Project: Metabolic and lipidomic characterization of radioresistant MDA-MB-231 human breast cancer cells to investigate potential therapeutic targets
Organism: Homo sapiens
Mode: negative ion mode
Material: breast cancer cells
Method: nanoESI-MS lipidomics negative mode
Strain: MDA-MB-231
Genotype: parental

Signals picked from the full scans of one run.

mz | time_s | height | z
844.3 | 88 | 2.8e3 | -
1061.2 | 88 | 2.5e3 | -
644.1 | 88 | 2.5e3 | -
1086.5 | 88 | 2.4e3 | -
782.8 | 88 | 2.3e3 | -
614.3 | 88 | 5.1e3 | -
592.0 | 88 | 5.1e3 | -
631.4 | 88 | 3.9e3 | -
835.2 | 88 | 3.9e3 | -
599.9 | 88 | 3.6e3 | -
629.9 | 88 | 3.5e3 | -
593.2 | 88 | 3.3e3 | -
590.5 | 88 | 3.1e3 | -
643.1 | 88 | 3.1e3 | -
1087.4 | 88 | 2.8e3 | 1
1063.8 | 88 | 2.6e3 | -
862.6 | 88 | 2.4e3 | -
484.3 | 88 | 2.3e3 | -
601.8 | 88 | 2.3e3 | -
758.6 | 88 | 5.9e3 | -
578.0 | 88 | 5.5e3 | 1
539.4 | 88 | 4.5e3 | -
630.5 | 88 | 4.1e3 | -
617.6 | 88 | 3.5e3 | -
1071.5 | 88 | 2.4e3 | -
509.0 | 88 | 6.5e3 | -
578.4 | 88 | 5.1e3 | -
588.8 | 88 | 4.9e3 | -
618.1 | 88 | 4.3e3 | -
831.3 | 88 | 4.1e3 | -
634.9 | 88 | 3.5e3 | -
577.3 | 88 | 3.2e3 | -
641.1 | 88 | 2.8e3 | -
599.3 | 88 | 2.8e3 | -
581.8 | 88 | 2.7e3 | -
816.3 | 88 | 2.6e3 | 1
641.5 | 88 | 2.6e3 | -
666.3 | 88 | 2.5e3 | -
748.4 | 88 | 2.5e3 | 1
645.1 | 88 | 2.5e3 | -
